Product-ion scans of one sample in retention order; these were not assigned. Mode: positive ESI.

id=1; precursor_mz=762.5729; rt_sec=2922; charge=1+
pico 95.0860 intens. 4
pico 109.1008 intens. 3
pico 184.0731 intens. 100
pico 185.0765 intens. 13
pico 186.0767 intens. 5
pico 577.5104 intens. 14

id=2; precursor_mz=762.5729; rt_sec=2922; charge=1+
pico 184.1267 intens. 8
pico 575.6705 intens. 14
pico 576.7024 intens. 18
pico 577.6769 intens. 100
pico 621.7258 intens. 12
pico 704.0985 intens. 3
pico 704.8427 intens. 38
pico 744.7783 intens. 8

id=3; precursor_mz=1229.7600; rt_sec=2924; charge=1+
pico 359.3993 intens. 27
pico 478.5516 intens. 35
pico 637.2464 intens. 32
pico 704.7019 intens. 31
pico 706.9434 intens. 27
pico 805.2972 intens. 27
pico 846.9734 intens. 34
pico 947.9393 intens. 53
pico 1117.4150 intens. 80
pico 1212.3864 intens. 100

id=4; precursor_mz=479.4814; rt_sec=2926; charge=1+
pico 109.1476 intens. 97
pico 123.1448 intens. 95
pico 125.1472 intens. 100
pico 127.1662 intens. 14
pico 137.1673 intens. 84
pico 139.1497 intens. 50
pico 179.2246 intens. 65
pico 191.2468 intens. 44
pico 207.2403 intens. 39
pico 460.7521 intens. 20

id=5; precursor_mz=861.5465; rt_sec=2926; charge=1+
pico 601.7706 intens. 100
pico 605.7471 intens. 7
pico 676.9434 intens. 14
pico 699.8954 intens. 8
pico 723.0845 intens. 7
pico 776.8187 intens. 10
pico 802.2069 intens. 8
pico 825.7825 intens. 7
pico 843.8992 intens. 38
pico 845.0844 intens. 15

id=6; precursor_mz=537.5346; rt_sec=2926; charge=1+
pico 149.0447 intens. 69
pico 281.0509 intens. 51
pico 282.0505 intens. 48
pico 299.0614 intens. 83
pico 300.0617 intens. 100
pico 345.9763 intens. 28
pico 360.0309 intens. 26
pico 416.0364 intens. 57
pico 419.8534 intens. 32
pico 478.8622 intens. 22

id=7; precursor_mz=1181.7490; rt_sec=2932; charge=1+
pico 515.0250 intens. 61
pico 719.9606 intens. 78
pico 848.7932 intens. 63
pico 916.1676 intens. 67
pico 922.2544 intens. 64
pico 964.9631 intens. 66
pico 1054.4224 intens. 57
pico 1068.9935 intens. 67
pico 1121.7859 intens. 100
pico 1164.3898 intens. 59

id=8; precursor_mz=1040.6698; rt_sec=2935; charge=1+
pico 518.6683 intens. 3
pico 536.7091 intens. 24
pico 554.7163 intens. 14
pico 698.7609 intens. 6
pico 860.9456 intens. 10
pico 878.9280 intens. 8
pico 1022.9763 intens. 100

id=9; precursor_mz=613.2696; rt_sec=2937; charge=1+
pico 239.2915 intens. 29
pico 340.0828 intens. 18
pico 356.2803 intens. 3
pico 357.2337 intens. 3
pico 594.7356 intens. 7
pico 596.3268 intens. 100

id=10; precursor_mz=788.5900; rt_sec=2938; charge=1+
pico 184.1288 intens. 21
pico 601.7445 intens. 11
pico 602.7736 intens. 17
pico 603.7100 intens. 100
pico 647.7811 intens. 2
pico 730.7759 intens. 29
pico 770.7129 intens. 6

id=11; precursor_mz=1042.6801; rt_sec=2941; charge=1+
pico 537.7532 intens. 19
pico 538.8478 intens. 21
pico 556.7113 intens. 9
pico 862.0215 intens. 7
pico 862.9637 intens. 14
pico 880.6713 intens. 11
pico 951.8212 intens. 33
pico 980.4521 intens. 6
pico 1024.2759 intens. 8
pico 1025.0388 intens. 100

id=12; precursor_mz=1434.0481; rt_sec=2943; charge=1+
pico 704.7256 intens. 95
pico 705.7548 intens. 3
pico 718.7557 intens. 14
pico 729.8405 intens. 2
pico 730.7329 intens. 100
pico 731.4039 intens. 4
pico 744.7270 intens. 16
pico 887.8409 intens. 5
pico 913.9254 intens. 6
pico 1375.3977 intens. 5

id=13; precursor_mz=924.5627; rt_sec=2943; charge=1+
pico 111.0443 intens. 13
pico 133.0858 intens. 24
pico 184.0731 intens. 40
pico 227.2004 intens. 19
pico 236.0394 intens. 8
pico 283.2629 intens. 100
pico 284.2664 intens. 42
pico 309.2783 intens. 64
pico 310.2817 intens. 16
pico 316.0730 intens. 8

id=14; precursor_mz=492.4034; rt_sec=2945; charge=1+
pico 447.4752 intens. 100
pico 448.1687 intens. 6
pico 473.8023 intens. 4
pico 474.6746 intens. 24
pico 475.5704 intens. 2

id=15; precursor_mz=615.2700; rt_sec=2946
pico 340.2179 intens. 5
pico 341.1299 intens. 5
pico 342.1318 intens. 17
pico 515.7194 intens. 3
pico 558.7571 intens. 2
pico 571.7940 intens. 2
pico 596.5757 intens. 3
pico 597.7999 intens. 31
pico 598.4669 intens. 100

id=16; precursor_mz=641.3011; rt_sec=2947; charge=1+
pico 357.4264 intens. 16
pico 454.6882 intens. 16
pico 516.6902 intens. 31
pico 517.6955 intens. 29
pico 583.7007 intens. 23
pico 585.7111 intens. 100
pico 595.5565 intens. 27
pico 596.6657 intens. 81
pico 622.8127 intens. 44
pico 623.8803 intens. 68

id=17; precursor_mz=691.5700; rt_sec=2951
pico 184.0732 intens. 100
pico 185.0769 intens. 27
pico 186.0775 intens. 11

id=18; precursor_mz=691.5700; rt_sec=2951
pico 184.1301 intens. 100
pico 185.1088 intens. 29
pico 186.1036 intens. 10
pico 672.8072 intens. 4
pico 673.7880 intens. 14

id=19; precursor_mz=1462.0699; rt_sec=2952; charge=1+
pico 730.7611 intens. 86
pico 731.7644 intens. 100
pico 732.7569 intens. 22
pico 744.7991 intens. 13
pico 745.7697 intens. 16
pico 746.8023 intens. 3
pico 913.8462 intens. 4
pico 914.8632 intens. 7
pico 1402.4025 intens. 4

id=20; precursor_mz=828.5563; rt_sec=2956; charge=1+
pico 184.1173 intens. 40
pico 476.5121 intens. 30
pico 573.6667 intens. 22
pico 574.5398 intens. 28
pico 643.8214 intens. 12
pico 687.7319 intens. 15
pico 743.8995 intens. 23
pico 768.7296 intens. 90
pico 795.0197 intens. 13
pico 810.8219 intens. 100

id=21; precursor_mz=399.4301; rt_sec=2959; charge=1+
pico 110.1386 intens. 2
pico 128.1246 intens. 2
pico 129.1381 intens. 5
pico 199.2093 intens. 15
pico 243.3047 intens. 3
pico 289.3543 intens. 3
pico 299.3232 intens. 100
pico 355.6633 intens. 24
pico 380.8050 intens. 16

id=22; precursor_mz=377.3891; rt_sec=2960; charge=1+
pico 95.0591 intens. 22
pico 113.1509 intens. 11
pico 123.1327 intens. 37
pico 163.1834 intens. 12
pico 167.2045 intens. 100
pico 191.1777 intens. 96
pico 219.2544 intens. 27
pico 307.3727 intens. 13
pico 349.4259 intens. 14
pico 360.2876 intens. 40

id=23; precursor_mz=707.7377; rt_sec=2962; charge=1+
pico 184.1883 intens. 100
pico 185.1328 intens. 12
pico 186.1872 intens. 10
pico 356.3854 intens. 21
pico 523.6676 intens. 18
pico 567.7415 intens. 10
pico 652.7578 intens. 21
pico 663.6520 intens. 32
pico 690.7872 intens. 88
pico 691.7324 intens. 10

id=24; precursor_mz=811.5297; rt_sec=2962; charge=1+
pico 184.1004 intens. 6
pico 625.9039 intens. 10
pico 626.7595 intens. 100
pico 627.9158 intens. 3
pico 670.8057 intens. 9
pico 726.8136 intens. 9
pico 753.7700 intens. 4
pico 766.1379 intens. 6
pico 793.8385 intens. 10
pico 794.7872 intens. 4

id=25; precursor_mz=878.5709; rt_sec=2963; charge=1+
pico 601.9022 intens. 17
pico 612.5765 intens. 19
pico 679.7124 intens. 18
pico 802.9521 intens. 18
pico 819.9642 intens. 15
pico 820.8370 intens. 16
pico 843.1158 intens. 12
pico 860.9287 intens. 100
pico 861.9834 intens. 23
pico 869.3507 intens. 12

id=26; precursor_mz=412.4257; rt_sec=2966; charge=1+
pico 95.0620 intens. 21
pico 297.3209 intens. 24
pico 314.7197 intens. 32
pico 326.1767 intens. 21
pico 338.7677 intens. 49
pico 342.7033 intens. 100
pico 343.4007 intens. 18
pico 353.3367 intens. 37
pico 376.2848 intens. 14
pico 380.6557 intens. 17

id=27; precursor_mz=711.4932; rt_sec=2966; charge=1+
pico 102.0909 intens. 5
pico 123.1168 intens. 9
pico 146.9817 intens. 12
pico 184.0732 intens. 38
pico 185.0761 intens. 12
pico 283.2632 intens. 4
pico 340.3209 intens. 48
pico 528.4739 intens. 100
pico 580.6332 intens. 5
pico 652.4663 intens. 43

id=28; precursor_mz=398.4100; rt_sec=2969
pico 100.8935 intens. 9
pico 110.9317 intens. 10
pico 168.1952 intens. 11
pico 191.1247 intens. 11
pico 258.8925 intens. 9
pico 259.1379 intens. 9
pico 278.1692 intens. 9
pico 284.2951 intens. 9
pico 370.4046 intens. 100
pico 380.3877 intens. 68

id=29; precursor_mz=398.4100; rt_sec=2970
pico 166.1420 intens. 20
pico 296.7590 intens. 10
pico 299.2062 intens. 100
pico 330.2525 intens. 14
pico 336.7680 intens. 13
pico 338.3866 intens. 17
pico 362.4124 intens. 11
pico 363.6687 intens. 22
pico 379.3945 intens. 12
pico 381.4661 intens. 47

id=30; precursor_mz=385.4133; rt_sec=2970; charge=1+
pico 97.0645 intens. 27
pico 109.0645 intens. 37
pico 111.9497 intens. 16
pico 212.2373 intens. 100
pico 213.2398 intens. 64
pico 324.3231 intens. 23
pico 340.3567 intens. 44
pico 352.0711 intens. 18
pico 367.3327 intens. 25
pico 367.4117 intens. 31

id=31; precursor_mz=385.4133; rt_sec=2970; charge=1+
pico 104.1445 intens. 9
pico 176.2037 intens. 7
pico 273.2264 intens. 14
pico 283.3117 intens. 11
pico 311.2039 intens. 6
pico 325.2499 intens. 13
pico 326.0876 intens. 7
pico 328.2754 intens. 8
pico 341.3684 intens. 43
pico 367.3917 intens. 100

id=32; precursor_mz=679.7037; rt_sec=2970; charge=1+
pico 184.0731 intens. 100
pico 185.0765 intens. 19
pico 186.0775 intens. 3
pico 340.3570 intens. 32

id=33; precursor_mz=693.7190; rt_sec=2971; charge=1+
pico 125.0001 intens. 3
pico 146.9815 intens. 6
pico 184.0732 intens. 100
pico 185.0766 intens. 25
pico 186.0775 intens. 12
pico 481.2134 intens. 4
pico 537.2758 intens. 16
pico 570.4534 intens. 3
pico 593.3387 intens. 7

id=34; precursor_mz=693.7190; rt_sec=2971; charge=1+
pico 184.1046 intens. 28
pico 185.0665 intens. 10
pico 356.3152 intens. 7
pico 570.6247 intens. 41
pico 593.5409 intens. 6
pico 631.7417 intens. 4
pico 636.7448 intens. 4
pico 649.5558 intens. 100
pico 676.6377 intens. 9
pico 677.7645 intens. 6

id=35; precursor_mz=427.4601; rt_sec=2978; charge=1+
pico 111.1350 intens. 4
pico 129.0927 intens. 7
pico 185.1768 intens. 42
pico 297.3352 intens. 29
pico 315.3620 intens. 100
pico 316.1790 intens. 3
pico 353.9892 intens. 4
pico 367.6711 intens. 3
pico 399.4076 intens. 5
pico 409.4921 intens. 39

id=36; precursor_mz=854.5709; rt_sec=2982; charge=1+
pico 184.0955 intens. 14
pico 599.7595 intens. 59
pico 600.4739 intens. 19
pico 669.8629 intens. 20
pico 714.6603 intens. 13
pico 767.6840 intens. 46
pico 820.9219 intens. 17
pico 822.8234 intens. 20
pico 836.8833 intens. 100
pico 837.7416 intens. 33

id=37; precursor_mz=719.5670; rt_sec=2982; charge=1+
pico 184.1325 intens. 100
pico 184.7888 intens. 12
pico 660.6903 intens. 2
pico 701.8256 intens. 21

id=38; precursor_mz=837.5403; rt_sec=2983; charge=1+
pico 146.9816 intens. 29
pico 184.0732 intens. 100
pico 185.0775 intens. 8
pico 227.2001 intens. 53
pico 228.2033 intens. 30
pico 545.6940 intens. 7
pico 569.4543 intens. 30
pico 693.4440 intens. 21
pico 752.5177 intens. 13
pico 760.9281 intens. 7

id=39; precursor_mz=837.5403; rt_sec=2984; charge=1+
pico 481.4972 intens. 7
pico 577.7904 intens. 11
pico 652.8179 intens. 38
pico 752.7618 intens. 100
pico 753.4030 intens. 6
pico 777.8573 intens. 5
pico 778.8652 intens. 8
pico 805.8436 intens. 9
pico 819.9071 intens. 22
pico 820.7866 intens. 5

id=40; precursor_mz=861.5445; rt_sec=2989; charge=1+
pico 184.0732 intens. 55
pico 265.0099 intens. 3
pico 283.0187 intens. 100
pico 284.0221 intens. 33
pico 285.0228 intens. 19
pico 368.9457 intens. 2
pico 577.5139 intens. 4
pico 578.5167 intens. 6
pico 579.5237 intens. 23
pico 768.0438 intens. 2

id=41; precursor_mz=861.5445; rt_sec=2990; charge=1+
pico 283.0639 intens. 17
pico 284.1542 intens. 7
pico 285.1468 intens. 4
pico 578.7155 intens. 3
pico 579.7244 intens. 12
pico 600.8762 intens. 3
pico 601.6840 intens. 17
pico 619.8961 intens. 3
pico 730.7241 intens. 100
pico 843.7823 intens. 5

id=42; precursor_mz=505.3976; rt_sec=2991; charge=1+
pico 377.7741 intens. 2
pico 393.4079 intens. 7
pico 417.2901 intens. 5
pico 447.6531 intens. 10
pico 448.4434 intens. 22
pico 449.5107 intens. 100
pico 469.6956 intens. 9
pico 473.6897 intens. 3
pico 477.2383 intens. 6
pico 488.4894 intens. 15

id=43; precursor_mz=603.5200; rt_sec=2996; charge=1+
pico 316.7547 intens. 12
pico 329.3841 intens. 13
pico 369.4381 intens. 32
pico 545.6343 intens. 15
pico 547.5931 intens. 43
pico 567.9694 intens. 12
pico 584.8540 intens. 17
pico 585.8093 intens. 100
pico 586.7625 intens. 19
pico 596.8425 intens. 12

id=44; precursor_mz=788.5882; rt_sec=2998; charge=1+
pico 184.1267 intens. 16
pico 601.8365 intens. 8
pico 602.7957 intens. 15
pico 603.7468 intens. 81
pico 730.7424 intens. 100
pico 770.7506 intens. 5
pico 771.8542 intens. 3

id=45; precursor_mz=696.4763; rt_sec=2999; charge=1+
pico 584.5352 intens. 5
pico 639.6199 intens. 11
pico 640.5876 intens. 35
pico 648.7097 intens. 3
pico 679.6506 intens. 100
pico 680.5864 intens. 3

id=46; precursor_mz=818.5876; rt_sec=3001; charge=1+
pico 184.1230 intens. 32
pico 601.7930 intens. 100
pico 633.8815 intens. 95
pico 634.7134 intens. 14
pico 758.9882 intens. 20
pico 761.0182 intens. 25
pico 774.7573 intens. 12
pico 796.7291 intens. 12
pico 800.8944 intens. 63
pico 801.9368 intens. 37

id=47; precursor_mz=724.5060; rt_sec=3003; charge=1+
pico 439.2037 intens. 4
pico 495.2654 intens. 15
pico 511.2606 intens. 46
pico 551.3284 intens. 15
pico 567.3231 intens. 100
pico 605.3754 intens. 4
pico 607.3904 intens. 5
pico 623.3852 intens. 81
pico 661.4384 intens. 4
pico 679.4478 intens. 26

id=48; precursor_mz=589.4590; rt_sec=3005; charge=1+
pico 327.3923 intens. 17
pico 515.7788 intens. 8
pico 531.6066 intens. 59
pico 532.5588 intens. 9
pico 533.6951 intens. 12
pico 543.8388 intens. 9
pico 544.7802 intens. 12
pico 570.7882 intens. 18
pico 571.7285 intens. 100
pico 572.8245 intens. 9

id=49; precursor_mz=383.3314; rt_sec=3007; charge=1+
pico 127.1277 intens. 23
pico 135.1581 intens. 4
pico 149.1963 intens. 5
pico 175.1107 intens. 6
pico 247.3106 intens. 100
pico 248.0926 intens. 2
pico 327.2161 intens. 73
pico 328.2683 intens. 4
pico 365.4528 intens. 40

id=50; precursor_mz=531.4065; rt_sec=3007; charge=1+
pico 111.1348 intens. 7
pico 167.1776 intens. 3
pico 273.2905 intens. 38
pico 291.2941 intens. 29
pico 345.3430 intens. 100
pico 346.2772 intens. 3
pico 419.3173 intens. 5
pico 475.4946 intens. 22
pico 512.9727 intens. 9
pico 513.6069 intens. 51

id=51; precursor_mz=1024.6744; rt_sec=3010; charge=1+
pico 520.6976 intens. 38
pico 538.8132 intens. 10
pico 682.8752 intens. 7
pico 844.7999 intens. 6
pico 862.8606 intens. 18
pico 866.8875 intens. 3
pico 894.9833 intens. 4
pico 930.9858 intens. 2
pico 1006.9237 intens. 100
pico 1008.3871 intens. 3

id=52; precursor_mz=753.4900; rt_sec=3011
pico 146.9815 intens. 100
pico 147.9859 intens. 6
pico 184.0731 intens. 42
pico 390.3096 intens. 7
pico 547.4713 intens. 21
pico 548.4738 intens. 26
pico 569.4536 intens. 57
pico 570.4569 intens. 77
pico 693.4426 intens. 23
pico 694.4482 intens. 44

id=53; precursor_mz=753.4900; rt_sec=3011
pico 364.4350 intens. 4
pico 569.6888 intens. 15
pico 570.6776 intens. 14
pico 612.8369 intens. 2
pico 693.7247 intens. 100
pico 694.7098 intens. 60
pico 695.7522 intens. 3
pico 706.6720 intens. 2
pico 735.0457 intens. 2
pico 735.9005 intens. 4

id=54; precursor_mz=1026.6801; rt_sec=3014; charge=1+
pico 520.6481 intens. 15
pico 521.7588 intens. 6
pico 522.7244 intens. 10
pico 539.7303 intens. 5
pico 540.8002 intens. 5
pico 845.9802 intens. 4
pico 846.9504 intens. 10
pico 863.6410 intens. 8
pico 865.0664 intens. 9
pico 1008.9435 intens. 100

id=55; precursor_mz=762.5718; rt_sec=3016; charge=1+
pico 184.1628 intens. 23
pico 185.1287 intens. 5
pico 575.7646 intens. 7
pico 576.7106 intens. 5
pico 577.7754 intens. 100
pico 579.0001 intens. 2
pico 621.7174 intens. 11
pico 704.7904 intens. 10
pico 744.9065 intens. 8
pico 745.8719 intens. 2

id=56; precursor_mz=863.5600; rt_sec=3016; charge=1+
pico 520.7060 intens. 13
pico 521.7192 intens. 20
pico 539.7549 intens. 12
pico 581.4639 intens. 12
pico 603.7863 intens. 30
pico 731.9025 intens. 20
pico 732.7935 intens. 59
pico 805.8508 intens. 13
pico 831.9108 intens. 45
pico 845.9645 intens. 100

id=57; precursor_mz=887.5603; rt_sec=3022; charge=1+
pico 112.9691 intens. 12
pico 184.0734 intens. 76
pico 271.2421 intens. 13
pico 283.0191 intens. 64
pico 443.8587 intens. 16
pico 523.5782 intens. 12
pico 627.5345 intens. 100
pico 644.2314 intens. 13
pico 808.4969 intens. 13
pico 845.5988 intens. 15

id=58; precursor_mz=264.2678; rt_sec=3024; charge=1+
pico 62.0204 intens. 14
pico 98.1067 intens. 18
pico 137.0244 intens. 10
pico 166.2074 intens. 20
pico 168.8443 intens. 14
pico 204.1744 intens. 100
pico 228.2330 intens. 8
pico 236.2602 intens. 52
pico 247.1976 intens. 32
pico 262.2442 intens. 19

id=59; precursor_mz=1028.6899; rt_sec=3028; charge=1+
pico 521.6832 intens. 11
pico 522.6901 intens. 16
pico 523.6295 intens. 5
pico 524.6904 intens. 6
pico 627.8197 intens. 7
pico 685.7270 intens. 8
pico 866.9263 intens. 5
pico 997.0834 intens. 6
pico 1010.8956 intens. 100
pico 1012.0115 intens. 6

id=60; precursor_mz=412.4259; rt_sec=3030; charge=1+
pico 184.1129 intens. 15
pico 193.2217 intens. 11
pico 285.3112 intens. 12
pico 301.2928 intens. 100
pico 326.6715 intens. 32
pico 359.7240 intens. 11
pico 366.6701 intens. 37
pico 377.6537 intens. 18
pico 381.7164 intens. 12
pico 382.7287 intens. 25

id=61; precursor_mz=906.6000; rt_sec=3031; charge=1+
pico 310.3050 intens. 12
pico 341.2634 intens. 12
pico 348.4330 intens. 13
pico 429.4440 intens. 23
pico 582.8965 intens. 18
pico 601.7148 intens. 100
pico 627.8616 intens. 13
pico 874.9421 intens. 16
pico 888.9194 intens. 59
pico 889.9390 intens. 38

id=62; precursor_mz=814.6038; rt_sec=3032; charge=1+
pico 184.1161 intens. 38
pico 185.0141 intens. 4
pico 627.8834 intens. 9
pico 628.7578 intens. 12
pico 629.7559 intens. 100
pico 673.8134 intens. 3
pico 755.7362 intens. 4
pico 756.9481 intens. 3
pico 782.8679 intens. 6
pico 796.8826 intens. 16

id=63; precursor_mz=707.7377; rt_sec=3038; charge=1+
pico 184.0731 intens. 100
pico 185.0768 intens. 26
pico 186.0774 intens. 17
pico 187.0806 intens. 3
pico 354.3727 intens. 33

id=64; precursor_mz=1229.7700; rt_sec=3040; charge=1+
pico 644.8111 intens. 35
pico 718.8378 intens. 32
pico 756.7710 intens. 37
pico 916.7604 intens. 40
pico 1070.8933 intens. 41
pico 1072.1956 intens. 47
pico 1087.0791 intens. 32
pico 1088.0123 intens. 45
pico 1114.1476 intens. 54
pico 1212.0748 intens. 100

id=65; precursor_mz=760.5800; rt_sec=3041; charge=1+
pico 184.1596 intens. 100
pico 185.1476 intens. 12
pico 186.1763 intens. 12
pico 187.2062 intens. 2
pico 575.7263 intens. 14
pico 619.7761 intens. 9
pico 742.8235 intens. 4

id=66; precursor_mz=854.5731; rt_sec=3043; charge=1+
pico 184.1384 intens. 27
pico 575.7622 intens. 17
pico 588.7533 intens. 15
pico 599.7432 intens. 36
pico 794.7115 intens. 36
pico 796.8477 intens. 34
pico 821.3774 intens. 13
pico 822.8224 intens. 13
pico 836.9219 intens. 100
pico 837.9574 intens. 35

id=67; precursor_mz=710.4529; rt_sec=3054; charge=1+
pico 120.9659 intens. 10
pico 153.8649 intens. 4
pico 164.0079 intens. 12
pico 184.0731 intens. 100
pico 185.0765 intens. 17
pico 186.0767 intens. 7
pico 547.4717 intens. 15
pico 569.4520 intens. 15
pico 598.3104 intens. 7
pico 647.4222 intens. 20

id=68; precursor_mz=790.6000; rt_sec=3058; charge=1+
pico 184.1541 intens. 23
pico 603.7626 intens. 12
pico 604.7941 intens. 20
pico 605.7527 intens. 100
pico 606.7302 intens. 2
pico 772.8245 intens. 3

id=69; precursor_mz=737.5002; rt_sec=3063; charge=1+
pico 95.8948 intens. 2
pico 150.0098 intens. 3
pico 184.0730 intens. 100
pico 185.0764 intens. 18
pico 301.8115 intens. 3
pico 368.3501 intens. 3
pico 552.5115 intens. 4
pico 605.3735 intens. 6
pico 639.4389 intens. 15
pico 661.4400 intens. 6

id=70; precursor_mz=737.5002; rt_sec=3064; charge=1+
pico 184.0966 intens. 58
pico 185.0396 intens. 7
pico 551.7672 intens. 17
pico 552.7144 intens. 100
pico 639.6351 intens. 33
pico 677.7017 intens. 8
pico 678.6779 intens. 7
pico 679.6322 intens. 74
pico 718.8387 intens. 8
pico 719.9296 intens. 19

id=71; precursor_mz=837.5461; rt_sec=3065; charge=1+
pico 137.1073 intens. 14
pico 184.0731 intens. 100
pico 234.0764 intens. 12
pico 235.0838 intens. 75
pico 236.0875 intens. 17
pico 305.1248 intens. 8
pico 368.3567 intens. 8
pico 521.4047 intens. 8
pico 630.7396 intens. 8
pico 716.1078 intens. 8

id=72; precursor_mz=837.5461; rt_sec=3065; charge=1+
pico 571.7552 intens. 18
pico 577.7189 intens. 20
pico 578.8016 intens. 20
pico 652.8055 intens. 100
pico 706.7349 intens. 23
pico 778.9178 intens. 17
pico 802.6962 intens. 22
pico 805.7716 intens. 28
pico 819.8726 intens. 40
pico 820.7499 intens. 19

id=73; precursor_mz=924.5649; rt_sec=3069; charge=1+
pico 184.0722 intens. 5
pico 227.2003 intens. 100
pico 228.2036 intens. 49
pico 229.2066 intens. 4
pico 255.2318 intens. 8
pico 256.2346 intens. 5
pico 281.2471 intens. 5
pico 309.2786 intens. 77
pico 310.2819 intens. 49
pico 311.2852 intens. 11

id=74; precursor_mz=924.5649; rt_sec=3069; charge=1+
pico 227.2611 intens. 31
pico 228.2280 intens. 16
pico 281.3130 intens. 5
pico 309.3441 intens. 60
pico 310.3561 intens. 46
pico 353.4252 intens. 5
pico 577.6493 intens. 4
pico 730.7369 intens. 100
pico 892.8582 intens. 6
pico 906.8987 intens. 14

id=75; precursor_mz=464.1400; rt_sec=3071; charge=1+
pico 149.0445 intens. 21
pico 167.0559 intens. 5
pico 229.2643 intens. 5
pico 239.2712 intens. 4
pico 271.1946 intens. 4
pico 343.0158 intens. 36
pico 359.0293 intens. 10
pico 360.0302 intens. 12
pico 361.0259 intens. 100
pico 431.0868 intens. 16

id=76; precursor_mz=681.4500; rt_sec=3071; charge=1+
pico 494.2537 intens. 5
pico 495.2565 intens. 11
pico 497.2738 intens. 5
pico 549.3126 intens. 6
pico 550.3166 intens. 30
pico 551.3185 intens. 73
pico 553.3367 intens. 6
pico 606.3783 intens. 22
pico 607.3815 intens. 100
pico 663.4438 intens. 49

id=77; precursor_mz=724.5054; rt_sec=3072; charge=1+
pico 184.0731 intens. 8
pico 368.3515 intens. 2
pico 437.1869 intens. 3
pico 439.2034 intens. 3
pico 493.2498 intens. 33
pico 495.2648 intens. 13
pico 549.3118 intens. 100
pico 551.3280 intens. 6
pico 605.3748 intens. 78
pico 661.4368 intens. 23

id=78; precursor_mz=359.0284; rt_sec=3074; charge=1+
pico 243.2938 intens. 16
pico 299.2699 intens. 16
pico 300.3436 intens. 17
pico 313.8221 intens. 26
pico 317.3896 intens. 17
pico 323.3365 intens. 28
pico 340.4164 intens. 55
pico 341.3816 intens. 100
pico 342.3714 intens. 23
pico 343.1455 intens. 17

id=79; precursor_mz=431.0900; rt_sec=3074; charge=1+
pico 149.0448 intens. 29
pico 151.0415 intens. 12
pico 167.0553 intens. 10
pico 341.0176 intens. 7
pico 342.0188 intens. 5
pico 343.0156 intens. 39
pico 359.0286 intens. 16
pico 360.0292 intens. 16
pico 361.0260 intens. 100
pico 431.0868 intens. 9

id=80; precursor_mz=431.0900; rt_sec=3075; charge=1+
pico 341.1983 intens. 16
pico 342.2071 intens. 17
pico 343.1673 intens. 100
pico 344.0700 intens. 4
pico 361.1241 intens. 5

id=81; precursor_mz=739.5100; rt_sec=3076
pico 155.0099 intens. 8
pico 184.0731 intens. 100
pico 185.0769 intens. 23
pico 186.0776 intens. 8
pico 311.2572 intens. 13
pico 312.2631 intens. 6
pico 337.2708 intens. 6
pico 598.4904 intens. 65
pico 641.4413 intens. 13
pico 739.5203 intens. 31

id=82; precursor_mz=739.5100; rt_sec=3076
pico 184.1574 intens. 6
pico 475.4842 intens. 2
pico 597.7146 intens. 10
pico 598.7103 intens. 100
pico 641.6982 intens. 3
pico 680.1195 intens. 3
pico 680.7559 intens. 3
pico 681.7288 intens. 5
pico 721.8904 intens. 13
pico 722.5826 intens. 81

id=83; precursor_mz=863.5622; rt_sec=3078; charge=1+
pico 603.9086 intens. 100
pico 607.6177 intens. 15
pico 678.9866 intens. 24
pico 730.8461 intens. 15
pico 732.8459 intens. 60
pico 804.0254 intens. 17
pico 804.8530 intens. 16
pico 832.0155 intens. 23
pico 845.8015 intens. 56
pico 846.7047 intens. 16

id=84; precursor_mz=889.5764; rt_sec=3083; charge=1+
pico 581.4887 intens. 11
pico 603.8337 intens. 24
pico 607.5959 intens. 13
pico 629.8350 intens. 57
pico 756.9265 intens. 13
pico 757.8993 intens. 33
pico 758.9359 intens. 100
pico 844.8331 intens. 12
pico 857.9130 intens. 11
pico 872.0363 intens. 30

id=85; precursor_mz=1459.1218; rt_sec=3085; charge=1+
pico 703.2128 intens. 4
pico 703.8262 intens. 51
pico 717.9346 intens. 3
pico 756.8165 intens. 79
pico 770.8518 intens. 9
pico 939.8875 intens. 100
pico 940.9645 intens. 3

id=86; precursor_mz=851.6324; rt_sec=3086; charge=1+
pico 123.1168 intens. 14
pico 202.1070 intens. 10
pico 284.1853 intens. 20
pico 311.2941 intens. 4
pico 324.2162 intens. 3
pico 368.3520 intens. 100
pico 394.3677 intens. 6
pico 402.2121 intens. 10
pico 651.5303 intens. 34
pico 851.6339 intens. 41

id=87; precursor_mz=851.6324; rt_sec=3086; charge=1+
pico 284.2754 intens. 13
pico 402.4604 intens. 16
pico 450.5417 intens. 4
pico 567.5542 intens. 7
pico 585.8101 intens. 4
pico 611.7031 intens. 4
pico 651.7365 intens. 100
pico 733.8534 intens. 16
pico 751.8855 intens. 15
pico 819.8264 intens. 5

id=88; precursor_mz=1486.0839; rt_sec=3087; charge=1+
pico 730.7595 intens. 92
pico 731.7797 intens. 32
pico 744.7994 intens. 13
pico 745.8840 intens. 6
pico 756.7917 intens. 100
pico 757.8056 intens. 37
pico 770.7913 intens. 15
pico 913.8640 intens. 6
pico 939.8701 intens. 4
pico 966.9143 intens. 6

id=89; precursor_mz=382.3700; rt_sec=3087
pico 137.1610 intens. 12
pico 166.1819 intens. 5
pico 304.3710 intens. 3
pico 322.3636 intens. 16
pico 325.2416 intens. 100
pico 326.2873 intens. 7
pico 341.1611 intens. 3
pico 351.2189 intens. 9
pico 363.4406 intens. 3
pico 364.4370 intens. 48

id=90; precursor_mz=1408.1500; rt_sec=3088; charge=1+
pico 686.7852 intens. 3
pico 703.7972 intens. 88
pico 704.7902 intens. 100
pico 705.7976 intens. 27
pico 717.8512 intens. 4
pico 718.8257 intens. 5
pico 886.3040 intens. 6
pico 886.9131 intens. 47
pico 887.8896 intens. 82
pico 888.9132 intens. 26

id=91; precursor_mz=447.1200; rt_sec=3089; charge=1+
pico 149.0447 intens. 40
pico 151.0414 intens. 14
pico 167.0552 intens. 14
pico 169.0513 intens. 7
pico 225.0419 intens. 13
pico 227.0383 intens. 9
pico 343.0154 intens. 35
pico 359.0273 intens. 19
pico 360.0283 intens. 13
pico 361.0257 intens. 100

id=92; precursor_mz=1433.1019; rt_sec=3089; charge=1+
pico 685.8855 intens. 3
pico 703.8414 intens. 58
pico 717.7804 intens. 4
pico 730.1730 intens. 2
pico 730.8000 intens. 79
pico 744.8163 intens. 9
pico 912.5085 intens. 2
pico 913.8776 intens. 100
pico 914.5511 intens. 3

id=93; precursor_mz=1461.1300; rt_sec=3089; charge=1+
pico 703.7916 intens. 44
pico 704.8085 intens. 45
pico 705.8015 intens. 11
pico 756.7891 intens. 56
pico 757.7979 intens. 71
pico 758.7731 intens. 19
pico 771.9099 intens. 8
pico 939.9131 intens. 70
pico 940.8959 intens. 100
pico 941.8997 intens. 27

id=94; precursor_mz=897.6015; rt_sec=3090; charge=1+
pico 546.5606 intens. 12
pico 624.4292 intens. 13
pico 703.9080 intens. 27
pico 714.8284 intens. 13
pico 756.7928 intens. 99
pico 767.6902 intens. 19
pico 780.8466 intens. 100
pico 794.8479 intens. 15
pico 866.0226 intens. 17
pico 879.9930 intens. 35

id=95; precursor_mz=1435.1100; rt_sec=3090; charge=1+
pico 703.8427 intens. 43
pico 704.8335 intens. 50
pico 705.8171 intens. 8
pico 730.8008 intens. 53
pico 731.8170 intens. 65
pico 732.8289 intens. 18
pico 745.8638 intens. 8
pico 913.9058 intens. 71
pico 914.9163 intens. 100
pico 915.8994 intens. 28

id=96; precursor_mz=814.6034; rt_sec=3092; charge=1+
pico 184.1465 intens. 17
pico 277.3097 intens. 6
pico 548.7672 intens. 5
pico 627.8108 intens. 22
pico 629.0009 intens. 30
pico 629.8304 intens. 100
pico 755.6337 intens. 5
pico 756.8623 intens. 44
pico 796.8837 intens. 21
pico 797.7609 intens. 9

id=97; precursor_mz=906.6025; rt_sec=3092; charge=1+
pico 355.2402 intens. 31
pico 429.3444 intens. 100
pico 629.8503 intens. 43
pico 774.8159 intens. 22
pico 845.8333 intens. 25
pico 847.8514 intens. 39
pico 849.1245 intens. 28
pico 875.9199 intens. 21
pico 888.8033 intens. 64
pico 889.9346 intens. 44

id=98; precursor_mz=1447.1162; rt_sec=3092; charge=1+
pico 703.8362 intens. 55
pico 704.8128 intens. 23
pico 718.8975 intens. 4
pico 744.2130 intens. 5
pico 744.8273 intens. 70
pico 745.8210 intens. 37
pico 758.8162 intens. 7
pico 759.9135 intens. 5
pico 927.8993 intens. 100
pico 928.9116 intens. 51

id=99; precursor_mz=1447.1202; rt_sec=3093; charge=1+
pico 690.7964 intens. 2
pico 703.8125 intens. 56
pico 717.7698 intens. 3
pico 744.7539 intens. 83
pico 758.8704 intens. 9
pico 886.8859 intens. 2
pico 927.8318 intens. 100
pico 928.4742 intens. 4

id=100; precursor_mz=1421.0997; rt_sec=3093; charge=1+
pico 703.8270 intens. 54
pico 717.9271 intens. 3
pico 718.7969 intens. 70
pico 732.9180 intens. 9
pico 886.9546 intens. 2
pico 901.8599 intens. 100
pico 902.9099 intens. 2

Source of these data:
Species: Homo sapiens
MS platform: LTQ Orbitrap Velos
Material: primary human airway epithelial cells
Method: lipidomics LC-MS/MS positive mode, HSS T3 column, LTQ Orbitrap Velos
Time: 48 h
Treatment: mock infection
Study: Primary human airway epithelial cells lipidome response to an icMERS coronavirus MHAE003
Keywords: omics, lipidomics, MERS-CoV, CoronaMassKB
